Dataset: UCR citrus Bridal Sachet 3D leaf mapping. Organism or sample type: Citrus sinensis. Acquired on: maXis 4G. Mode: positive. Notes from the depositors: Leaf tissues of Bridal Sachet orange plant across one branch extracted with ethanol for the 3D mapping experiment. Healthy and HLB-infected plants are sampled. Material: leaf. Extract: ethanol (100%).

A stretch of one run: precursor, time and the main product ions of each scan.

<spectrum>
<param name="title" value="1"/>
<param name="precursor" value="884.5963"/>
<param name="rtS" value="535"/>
<m_z>87.0421 90.0620 133.0850 155.0548 233.1868 277.2191 278.2155 303.1524 589.4081 780.8351 819.4574 867.5581 868.5757 884.5945</m_z>
<int>0.075 0.075 0.129 0.103 0.080 0.093 0.082 0.080 0.077 0.082 0.080 0.289 0.093 1.000</int>
</spectrum>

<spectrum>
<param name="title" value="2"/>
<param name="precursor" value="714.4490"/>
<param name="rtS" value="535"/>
<m_z>146.0939 163.1116 168.0797 171.0638 287.1399 375.2144 435.2229 580.8129 601.3281 641.3506 683.3733 693.4754 711.4936 714.4497</m_z>
<int>0.025 0.023 0.028 0.047 0.035 0.035 0.048 0.025 0.031 0.032 0.023 0.027 0.064 1.000</int>
</spectrum>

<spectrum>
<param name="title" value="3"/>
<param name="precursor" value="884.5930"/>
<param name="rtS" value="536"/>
<m_z>89.0565 118.0500 121.0704 133.0884 175.0933 209.1220 233.1889 234.1915 259.2240 277.2275 474.9976 507.3346 867.5726 884.5984</m_z>
<int>0.187 0.107 0.150 0.138 0.077 0.092 0.153 0.147 0.092 0.123 0.107 0.098 0.107 1.000</int>
</spectrum>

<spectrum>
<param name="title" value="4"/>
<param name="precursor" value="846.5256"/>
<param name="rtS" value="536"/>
<m_z>271.1660 299.9322 321.2616 355.0532 355.9459 419.2302 435.2212 471.9445 507.2827 523.2875 596.3403 842.5596 844.6092 846.5234</m_z>
<int>0.090 0.082 0.082 0.090 0.082 0.096 0.087 0.082 0.117 0.108 0.087 0.157 0.093 1.000</int>
</spectrum>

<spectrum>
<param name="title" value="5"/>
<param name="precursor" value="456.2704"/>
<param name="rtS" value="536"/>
<m_z>89.0519 165.0906 166.0875 198.9028 276.1511 309.9884 365.1408 385.9743 398.0877 431.2625 431.7430 453.7643 454.2655 456.2698</m_z>
<int>0.093 0.089 0.195 0.103 0.106 0.103 0.093 0.103 0.116 0.096 0.106 0.156 0.255 1.000</int>
</spectrum>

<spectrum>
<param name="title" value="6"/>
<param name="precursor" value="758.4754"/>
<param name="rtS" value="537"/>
<m_z>155.0618 171.0640 185.0816 243.1202 271.1634 331.1705 354.2264 507.2764 584.7559 686.3716 754.5288 755.5285 756.3839 758.4749</m_z>
<int>0.035 0.026 0.038 0.025 0.027 0.036 0.027 0.032 0.027 0.045 0.082 0.060 0.027 1.000</int>
</spectrum>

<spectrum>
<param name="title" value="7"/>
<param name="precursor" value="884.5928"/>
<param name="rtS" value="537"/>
<m_z>89.0580 131.0640 165.0871 177.0995 177.1208 233.1896 419.2252 544.8198 625.7393 711.6270 788.7350 832.0937 868.5840 884.5999</m_z>
<int>0.061 0.057 0.098 0.053 0.077 0.228 0.067 0.061 0.055 0.057 0.061 0.059 0.057 1.000</int>
</spectrum>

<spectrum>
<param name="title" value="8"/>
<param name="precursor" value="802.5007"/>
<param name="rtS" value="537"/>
<m_z>89.0568 127.0369 199.0909 215.1454 262.0999 287.1537 391.1867 421.2359 435.2169 463.1642 567.2988 728.7482 798.5596 802.4975</m_z>
<int>0.038 0.076 0.041 0.063 0.045 0.038 0.072 0.051 0.059 0.040 0.060 0.040 0.129 1.000</int>
</spectrum>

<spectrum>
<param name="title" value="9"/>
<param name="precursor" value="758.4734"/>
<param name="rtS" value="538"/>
<m_z>127.0327 213.1070 259.1113 315.1773 331.1753 347.1720 371.9587 435.2253 523.2671 580.3456 685.3853 754.5121 755.5375 758.4725</m_z>
<int>0.075 0.044 0.033 0.049 0.051 0.034 0.039 0.039 0.033 0.036 0.065 0.044 0.060 1.000</int>
</spectrum>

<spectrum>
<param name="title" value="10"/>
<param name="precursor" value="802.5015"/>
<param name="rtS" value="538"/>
<m_z>172.0649 233.1535 331.1755 335.7772 342.9441 432.9719 436.2263 479.2446 552.3006 567.2990 729.3846 798.5023 798.5547 802.5018</m_z>
<int>0.072 0.034 0.050 0.044 0.050 0.037 0.053 0.048 0.052 0.055 0.037 0.060 0.106 1.000</int>
</spectrum>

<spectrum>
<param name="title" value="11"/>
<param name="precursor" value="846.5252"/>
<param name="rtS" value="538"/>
<m_z>113.0540 134.1045 193.1044 258.9261 340.8742 345.2412 385.2231 420.2234 470.0318 741.5877 808.0060 842.5759 843.3565 846.5292</m_z>
<int>0.074 0.077 0.071 0.071 0.089 0.071 0.077 0.074 0.089 0.104 0.231 0.189 0.077 1.000</int>
</spectrum>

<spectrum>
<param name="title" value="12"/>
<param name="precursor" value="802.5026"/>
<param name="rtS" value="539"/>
<m_z>80.9432 127.0329 165.0968 184.0936 190.9283 201.0761 216.0944 539.1124 552.3180 615.2208 781.5038 798.5562 799.5689 802.5019</m_z>
<int>0.046 0.050 0.047 0.036 0.039 0.036 0.043 0.036 0.040 0.037 0.064 0.059 0.076 1.000</int>
</spectrum>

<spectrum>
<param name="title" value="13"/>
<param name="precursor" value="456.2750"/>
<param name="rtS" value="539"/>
<m_z>115.0255 121.0616 134.0374 146.0930 148.0849 166.0922 188.1023 209.0217 221.1316 251.0822 389.1942 390.2303 411.0244 453.7641</m_z>
<int>0.698 0.860 0.791 0.930 0.698 0.628 0.953 0.791 0.744 0.884 0.628 0.698 0.814 1.000</int>
</spectrum>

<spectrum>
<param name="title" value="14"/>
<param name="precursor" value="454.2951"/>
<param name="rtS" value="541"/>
<m_z>121.0634 133.0852 165.0626 167.1123 177.1096 188.1068 209.1132 232.1248 277.2145 284.1378 388.2137 389.7317 418.0347 451.2971</m_z>
<int>0.242 0.434 0.323 0.263 0.384 0.455 0.293 0.576 0.495 0.364 0.263 0.323 0.444 1.000</int>
</spectrum>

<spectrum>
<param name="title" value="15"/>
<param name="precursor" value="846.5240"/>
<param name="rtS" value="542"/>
<m_z>133.0849 175.9883 183.1010 199.0948 246.1111 265.0008 277.2130 303.1391 337.9464 507.2776 595.3097 808.0051 842.5742 846.5297</m_z>
<int>0.097 0.108 0.133 0.104 0.104 0.094 0.108 0.104 0.108 0.148 0.108 0.234 0.187 1.000</int>
</spectrum>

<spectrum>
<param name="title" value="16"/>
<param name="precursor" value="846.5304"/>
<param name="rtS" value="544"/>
<m_z>171.0652 212.0717 331.1703 507.2745 565.1963 752.2214 763.8974 807.9460 808.0092 825.5542 842.5195 842.5659 843.5761 846.5256</m_z>
<int>0.078 0.088 0.084 0.097 0.078 0.107 0.084 0.110 0.195 0.094 0.088 0.136 0.104 1.000</int>
</spectrum>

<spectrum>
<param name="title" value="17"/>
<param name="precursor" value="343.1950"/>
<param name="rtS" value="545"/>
<m_z>133.0763 162.1035 206.9446 210.9202 222.9963 245.9975 266.9575 274.9654 277.0938 279.0085 307.1459 309.0936 321.1797 327.1982</m_z>
<int>0.500 0.652 0.435 0.435 0.587 0.587 0.391 0.456 0.543 0.608 0.674 0.608 0.674 1.000</int>
</spectrum>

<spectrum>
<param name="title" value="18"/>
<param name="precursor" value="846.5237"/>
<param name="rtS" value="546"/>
<m_z>199.1002 470.8575 479.2296 503.1893 523.2908 592.6818 623.6313 774.4164 807.9892 808.7535 842.5743 842.6268 843.5718 846.5307</m_z>
<int>0.099 0.084 0.099 0.078 0.093 0.093 0.075 0.090 0.143 0.099 0.130 0.112 0.137 1.000</int>
</spectrum>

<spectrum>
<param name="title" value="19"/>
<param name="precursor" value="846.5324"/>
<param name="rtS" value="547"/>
<m_z>78.0424 248.9019 271.1557 287.1550 288.1437 297.9340 298.2871 301.1689 388.7961 442.9433 551.3022 807.9891 842.5228 846.5264</m_z>
<int>0.059 0.054 0.056 0.074 0.056 0.063 0.072 0.058 0.076 0.054 0.071 0.158 0.054 1.000</int>
</spectrum>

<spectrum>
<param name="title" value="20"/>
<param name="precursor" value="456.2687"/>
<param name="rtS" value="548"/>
<m_z>121.0601 135.0825 225.1261 254.1396 327.2262 329.1637 389.2344 389.7268 419.2386 420.7922 453.7607 453.7979 454.2862 456.2678</m_z>
<int>0.373 0.239 0.194 0.336 0.202 0.231 0.224 0.381 0.261 0.209 0.343 0.299 0.216 1.000</int>
</spectrum>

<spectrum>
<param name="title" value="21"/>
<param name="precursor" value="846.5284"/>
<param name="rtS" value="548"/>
<m_z>113.1300 155.0640 244.0374 274.0201 278.2227 332.8650 507.2547 808.0081 824.5993 842.5604 843.3718 843.5483 843.5878 846.5290</m_z>
<int>0.068 0.066 0.068 0.076 0.109 0.083 0.106 0.187 0.076 0.162 0.078 0.109 0.088 1.000</int>
</spectrum>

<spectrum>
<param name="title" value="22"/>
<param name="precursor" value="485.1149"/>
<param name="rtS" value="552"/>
<m_z>89.0544 121.0625 133.0828 165.0889 209.1190 224.0630 226.0442 233.1887 251.0819 277.2166 359.2089 471.3326 472.3386 485.1190</m_z>
<int>0.193 0.221 0.112 0.161 0.069 0.069 0.080 0.279 0.080 0.129 0.286 0.537 0.202 1.000</int>
</spectrum>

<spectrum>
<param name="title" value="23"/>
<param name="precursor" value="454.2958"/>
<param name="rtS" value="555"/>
<m_z>89.0531 132.9826 133.0808 215.1248 226.1224 282.1844 340.0415 431.2376 437.2473 445.2735 446.2738 451.2270 451.2939 452.2911</m_z>
<int>0.709 0.419 0.709 0.516 0.419 0.403 0.419 0.548 0.484 0.742 0.484 0.484 1.000 0.726</int>
</spectrum>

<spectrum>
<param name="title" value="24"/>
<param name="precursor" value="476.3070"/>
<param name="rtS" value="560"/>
<m_z>89.0545 133.0840 188.1015 233.1799 251.0453 270.1441 307.1051 334.2133 363.1747 364.1779 394.1196 419.2404 467.2891 473.2548</m_z>
<int>0.223 0.398 0.170 0.194 1.000 0.184 0.675 0.194 0.636 0.267 0.194 0.787 0.194 0.175</int>
</spectrum>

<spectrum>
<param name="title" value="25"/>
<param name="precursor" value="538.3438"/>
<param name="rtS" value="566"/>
<m_z>89.0544 131.0665 169.0818 199.0938 227.1254 233.1904 262.1003 265.9487 459.2654 482.2414 498.4982 518.3675 536.2412 538.3453</m_z>
<int>0.032 0.024 0.042 0.068 0.040 0.036 0.028 0.028 0.025 0.024 0.024 0.045 0.028 1.000</int>
</spectrum>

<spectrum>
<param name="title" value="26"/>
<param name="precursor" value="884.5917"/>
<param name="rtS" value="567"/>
<m_z>89.0557 91.0490 133.0810 177.1124 231.1671 233.1964 265.1981 277.2152 278.2321 549.8845 757.4760 867.5592 868.5627 884.5947</m_z>
<int>0.054 0.052 0.193 0.096 0.058 0.072 0.056 0.067 0.063 0.054 0.056 0.052 0.092 1.000</int>
</spectrum>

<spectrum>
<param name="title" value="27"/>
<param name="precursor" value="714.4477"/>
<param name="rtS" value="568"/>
<m_z>155.0665 199.0947 215.0818 243.1202 347.1573 391.1925 463.2555 479.2422 629.7762 641.3505 655.6387 710.4957 711.5193 714.4480</m_z>
<int>0.041 0.036 0.028 0.041 0.031 0.032 0.044 0.043 0.028 0.045 0.027 0.043 0.041 1.000</int>
</spectrum>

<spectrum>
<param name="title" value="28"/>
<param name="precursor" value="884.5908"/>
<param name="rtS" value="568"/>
<m_z>89.0547 121.0649 135.0729 159.1135 233.1829 277.2154 311.1263 311.1922 331.1751 347.1592 378.8442 407.2858 444.1890 884.5965</m_z>
<int>0.349 0.144 0.114 0.078 0.136 0.105 0.086 0.075 0.072 0.086 0.102 0.066 0.078 1.000</int>
</spectrum>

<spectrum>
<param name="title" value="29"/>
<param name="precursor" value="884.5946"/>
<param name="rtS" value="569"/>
<m_z>89.0547 90.0585 133.0845 134.0890 165.0846 233.1900 479.5570 702.7955 773.6888 777.7999 792.2864 841.3764 867.5768 884.5945</m_z>
<int>0.061 0.085 0.086 0.054 0.043 0.064 0.040 0.044 0.040 0.049 0.037 0.040 0.122 1.000</int>
</spectrum>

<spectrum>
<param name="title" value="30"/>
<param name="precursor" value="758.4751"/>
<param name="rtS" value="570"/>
<m_z>156.0717 175.0959 232.0869 243.1232 274.1395 277.2307 278.8452 287.1434 303.1385 508.2946 727.2029 754.5294 755.5321 758.4766</m_z>
<int>0.045 0.037 0.030 0.077 0.026 0.034 0.034 0.026 0.027 0.027 0.024 0.045 0.092 1.000</int>
</spectrum>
